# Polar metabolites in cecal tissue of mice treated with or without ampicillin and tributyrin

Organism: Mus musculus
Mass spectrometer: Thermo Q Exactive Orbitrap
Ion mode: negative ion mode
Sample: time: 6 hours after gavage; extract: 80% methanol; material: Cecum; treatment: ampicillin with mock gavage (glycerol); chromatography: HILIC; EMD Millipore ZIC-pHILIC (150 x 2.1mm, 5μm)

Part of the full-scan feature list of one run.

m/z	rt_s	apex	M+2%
208.986	539	3.7e4	-
118.051	539	3.7e4	-
163.040	541	9.9e4	-
188.056	541	8.9e4	-
60.931	541	4.2e4	-
157.087	541	4.1e4	-
175.025	541	3.5e4	-
456.181	542	7.2e4	-
61.008	543	1.5e5	-
252.088	543	6.1e4	-
61.024	543	4.4e4	-
61.055	543	3.6e4	-
607.131	544	3.4e4	7
169.098	545	2.1e5	-
91.030	545	1.8e5	-
112.988	545	8.8e4	-
100.041	545	3.7e4	-
165.019	545	3.6e4	-
226.039	545	3.3e4	-
602.312	546	5.6e4	9
505.099	546	4.2e4	-
159.068	549	1.4e5	-
61.009	549	1.4e5	-
66.010	549	1.4e5	-
147.045	549	1.2e5	-
122.036	549	1.2e5	-
138.067	549	8.9e4	-
173.095	549	8.7e4	-
186.078	549	8.6e4	-
81.046	549	8.1e4	-
175.062	549	7.1e4	-
144.057	549	5.6e4	-
338.088	549	4.5e4	-
162.067	549	4.4e4	-
166.062	549	3.6e4	-
107.038	549	3.4e4	-
60.978	551	1.6e5	-
144.030	551	9.1e4	-
221.030	551	8.8e4	-
100.004	551	8.1e4	-
146.072	551	5.7e4	-
127.015	551	4.9e4	-
138.031	551	4.0e4	-
193.024	551	3.7e4	-
563.162	551	1.0e5	7
128.035	553	2.4e5	-
116.072	553	1.8e5	-
188.093	553	1.7e5	-
158.119	553	4.2e4	-
178.072	553	3.9e4	-
166.076	553	3.3e4	-
150.983	553	3.3e4	-
117.019	555	3.4e5	-
144.103	555	2.3e5	-
202.109	555	5.1e4	-
273.073	555	3.7e4	-
130.051	557	2.6e5	-
162.077	557	1.8e5	-
195.051	557	4.5e4	-
146.082	557	3.7e4	-
79.957	557	3.3e4	-
85.004	557	3.3e4	-
91.030	559	1.5e5	-
133.052	559	1.4e5	-
121.030	559	1.2e5	-
88.988	559	5.4e4	-
96.057	559	4.9e4	-
93.009	559	4.6e4	-
152.047	559	4.6e4	-
189.078	559	3.7e4	-
123.020	559	3.5e4	-
104.026	559	3.4e4	-
66.010	560	1.2e5	-
96.009	560	5.1e4	-
236.114	560	5.0e4	-
142.051	560	4.4e4	-
67.030	560	3.5e4	-
135.068	560	3.4e4	-
514.673	561	1.3e5	6
61.008	564	1.3e5	-
79.957	564	4.0e4	-
515.175	565	6.4e4	-
281.099	566	2.6e5	-
102.056	566	2.2e5	-
102.020	566	9.6e4	-
114.056	566	5.8e4	-
180.041	566	4.4e4	-
131.084	566	4.0e4	-
513.665	567	5.1e4	-
255.019	568	1.3e5	-
501.665	568	1.4e5	-
575.271	568	3.8e4	-
91.030	570	1.4e5	-
118.041	570	7.9e4	-
62.004	570	7.4e4	-
184.098	570	3.5e4	-
296.617	572	3.5e5	-
73.029	572	5.5e4	-
309.112	572	5.2e4	-
320.092	572	3.9e4	-
297.614	572	3.4e4	-
616.224	572	4.3e4	11
514.282	572	3.4e4	-
110.044	576	3.6e4	-
268.070	578	5.3e4	-
122.988	578	3.7e4	-
84.020	578	3.5e4	-
535.154	578	2.2e5	5
557.136	578	1.1e5	5
478.161	578	9.9e4	3
467.086	578	5.7e4	-
543.140	578	4.5e4	4
573.110	578	4.5e4	12
595.131	578	3.6e4	-
91.030	579	2.2e5	-
121.052	579	1.9e5	-
131.036	579	1.9e5	-
66.010	579	1.8e5	-
148.052	579	1.5e5	-
157.052	579	1.5e5	-
122.036	579	1.4e5	-
133.051	579	1.3e5	-
108.020	579	1.3e5	-
118.041	579	1.3e5	-
130.041	579	1.3e5	-
124.052	579	1.2e5	-
60.978	579	1.2e5	-
186.078	579	1.2e5	-
62.985	579	1.2e5	-
90.010	579	1.0e5	-
147.068	579	9.6e4	-
105.046	579	8.0e4	-
61.972	579	7.7e4	-
144.057	579	7.6e4	-
175.062	579	7.5e4	-
61.008	579	7.5e4	-
198.078	579	7.0e4	-
69.009	579	6.6e4	-
189.078	579	4.7e4	-
164.047	579	4.5e4	-
116.025	579	4.4e4	-
172.063	579	4.3e4	-
158.047	579	4.3e4	-
120.020	579	4.2e4	-
177.078	579	4.1e4	-
146.036	579	3.7e4	-
67.030	579	3.6e4	-
173.046	579	3.6e4	-
200.094	579	3.6e4	-
107.038	579	3.6e4	-
191.057	579	3.5e4	-
598.150	580	5.0e4	-
330.069	581	1.5e5	-
352.051	581	4.9e4	-
215.837	581	4.1e4	-
151.040	581	3.8e4	-
144.067	581	3.4e4	-
73.002	583	2.5e5	-
253.119	583	4.1e4	-
59.985	583	3.7e4	-
94.993	583	3.6e4	-
616.291	584	6.4e4	7
61.008	585	1.2e5	-
134.036	585	1.1e5	-
335.061	585	3.9e4	-
126.905	587	2.6e5	-
190.072	587	1.8e5	-
253.031	587	1.1e5	-
60.978	587	1.0e5	-
266.089	587	6.9e4	-
256.020	587	4.6e4	-
136.040	589	3.8e4	-
148.052	591	1.1e5	-
93.009	591	8.0e4	-
171.068	591	7.6e4	-
98.036	591	4.4e4	-
117.056	591	4.0e4	-
67.030	591	3.6e4	-
175.062	591	3.3e4	-
196.028	593	5.9e4	-
162.940	593	5.3e4	-
492.079	593	7.1e4	5
446.115	593	4.2e4	5
163.061	595	1.9e5	-
130.041	595	8.8e4	-
114.936	595	7.4e4	-
273.076	595	6.3e4	-
205.978	595	5.6e4	-
129.976	595	4.0e4	-
165.040	595	3.4e4	-
209.067	597	2.6e5	-
283.078	597	2.3e5	-
145.014	597	8.9e4	-
150.983	597	4.0e4	-
73.002	599	3.2e5	-
158.978	599	3.7e4	-
178.018	600	1.6e5	-
181.051	600	1.3e5	-
88.997	602	2.9e5	-
157.052	602	1.4e5	-
285.094	602	1.3e5	-
134.036	602	1.1e5	-
133.052	602	1.0e5	-
122.036	602	9.4e4	-
108.020	602	9.4e4	-
289.037	602	9.3e4	-
128.960	602	5.8e4	-
186.113	602	4.7e4	-
100.041	602	4.6e4	-
118.051	602	3.6e4	-
74.025	604	9.5e4	-
88.915	604	7.3e4	-
277.073	604	6.3e4	-
61.972	604	4.4e4	-
256.236	606	5.1e4	-
89.002	606	4.5e4	-
66.010	608	1.9e5	-
110.025	608	3.9e4	-
484.174	608	5.1e4	-
461.208	608	4.8e4	-
222.098	610	1.6e5	-
65.998	610	1.5e5	-
130.051	610	1.3e5	-
114.936	610	6.8e4	-
122.025	610	6.8e4	-
266.088	614	5.4e4	-
238.127	614	5.3e4	-
115.021	616	2.6e5	-
96.970	616	1.7e5	-
84.009	616	1.6e5	-
283.068	616	8.4e4	-
142.051	616	5.5e4	-
151.040	616	4.7e4	-
110.036	618	3.0e5	-
165.078	618	2.4e5	-
242.078	618	2.0e5	-
148.052	618	1.2e5	-
88.970	618	1.2e5	-
89.002	618	6.1e4	-
81.046	618	4.6e4	-
71.014	620	3.8e5	-
145.052	620	3.5e5	-
92.025	620	2.2e5	-
136.052	620	1.3e5	-
107.025	620	1.2e5	-
60.977	620	9.0e4	-
134.072	620	5.0e4	-
131.036	621	1.9e5	-
121.052	621	1.8e5	-
120.057	621	1.7e5	-
91.030	621	1.6e5	-
130.041	621	1.4e5	-
118.041	621	1.3e5	-
186.078	621	1.2e5	-
150.067	621	1.2e5	-
159.067	621	1.2e5	-
171.067	621	1.2e5	-
123.056	621	1.2e5	-
163.062	621	9.5e4	-
147.068	621	9.4e4	-
138.067	621	8.5e4	-
144.057	621	6.5e4	-
121.041	621	6.4e4	-
151.061	621	5.7e4	-
173.083	621	5.1e4	-
249.079	621	3.6e4	-
469.122	622	7.4e4	8
89.052	623	2.8e5	-
126.031	623	1.4e5	-
149.047	623	1.3e5	-
88.916	623	7.8e4	-
292.140	623	5.0e4	-
318.100	623	3.4e4	-
118.051	623	3.4e4	-
633.295	624	4.4e4	-
444.181	624	4.3e4	-
66.010	625	1.7e5	-
65.998	625	1.5e5	-
122.036	625	1.4e5	-
93.009	625	7.1e4	-
320.037	625	5.5e4	-
143.071	625	4.6e4	-
656.298	626	8.1e4	-
256.086	627	3.2e5	-
101.024	627	2.9e5	-
192.023	627	1.3e5	-
209.030	627	1.2e5	-
239.140	627	8.7e4	-
250.039	627	7.3e4	-
117.019	627	7.2e4	-
165.040	627	6.5e4	-
150.042	627	6.5e4	-
226.996	627	6.4e4	-
177.077	627	5.6e4	-
135.050	627	3.4e4	-
73.003	629	1.4e5	-
130.023	629	1.2e5	-
217.035	629	1.1e5	-
100.040	629	1.1e5	-
220.083	629	9.6e4	-
294.993	629	6.6e4	-
349.100	629	6.1e4	-
238.128	629	5.3e4	-
225.113	629	4.4e4	-
85.030	631	3.6e5	-
163.025	631	7.3e4	-
271.070	631	5.9e4	-
369.133	631	3.5e4	-
78.959	631	3.3e4	-
445.129	631	3.3e4	6
94.981	633	2.8e5	-
103.999	633	1.1e5	-
153.030	633	8.2e4	-
60.977	633	7.9e4	-
171.103	633	4.0e4	-
188.093	635	4.8e4	-
214.022	635	4.1e4	-
127.040	635	3.4e4	-
565.120	635	3.6e4	-
163.025	637	8.1e4	-
135.945	637	3.8e4	-
172.062	637	3.7e4	-
134.072	637	3.6e4	-
168.067	637	3.5e4	-
222.098	637	3.5e4	-
443.192	637	1.6e5	4
303.059	639	5.9e4	-
89.052	639	5.4e4	-
140.072	639	3.6e4	-
233.078	639	3.5e4	-
152.023	641	2.2e5	-
217.083	641	1.2e5	-
107.025	641	6.7e4	-
116.929	641	6.4e4	-
362.114	641	6.3e4	-
61.008	641	6.0e4	-
121.041	641	3.5e4	-
325.041	642	2.0e5	-
108.020	642	1.2e5	-
121.052	642	1.1e5	-
134.036	642	9.5e4	-
159.067	642	6.6e4	-
186.078	642	6.3e4	-
105.046	642	5.6e4	-
81.046	642	4.2e4	-
128.072	644	5.2e4	-
341.015	644	5.2e4	-
162.023	646	4.5e4	-
73.003	648	1.7e5	-
302.025	648	6.5e4	-
471.203	651	3.4e4	7
274.112	652	1.5e5	-
149.994	652	4.6e4	-
109.041	656	3.3e5	-
66.010	656	1.7e5	-
84.991	656	1.6e5	-
126.031	656	1.3e5	-
65.998	656	1.1e5	-
122.085	656	1.0e5	-
90.010	656	1.0e5	-
131.036	656	8.7e4	-
148.052	656	7.5e4	-
133.052	656	7.1e4	-
93.009	656	5.7e4	-
147.068	656	4.8e4	-
161.009	656	3.6e4	-
173.083	656	3.4e4	-
320.037	656	3.3e4	-
146.046	658	1.8e5	-
162.023	658	9.8e4	-
195.997	658	5.2e4	-
153.006	658	4.8e4	-
229.083	658	4.5e4	-
328.045	658	3.8e4	-
151.040	658	3.5e4	-
311.115	660	3.1e5	-
310.119	660	6.4e4	-
153.998	660	6.2e4	-
197.067	662	2.0e5	-
114.936	662	6.5e4	-
135.030	662	5.3e4	-
309.100	662	5.0e4	-
266.124	664	7.4e4	-
195.051	664	4.8e4	-
122.086	666	3.3e5	-
120.070	666	2.7e5	-
119.035	666	2.5e5	-
263.161	666	1.9e5	-
288.072	666	6.2e4	-
141.067	666	5.5e4	-
265.177	666	4.6e4	-
338.197	666	3.6e4	-
169.098	667	2.8e5	-
201.124	667	1.1e5	-
308.135	667	3.4e4	-
263.097	669	3.0e5	5
281.108	669	2.9e5	-
145.052	669	1.4e5	-
132.057	669	1.2e5	-
74.025	669	8.5e4	-
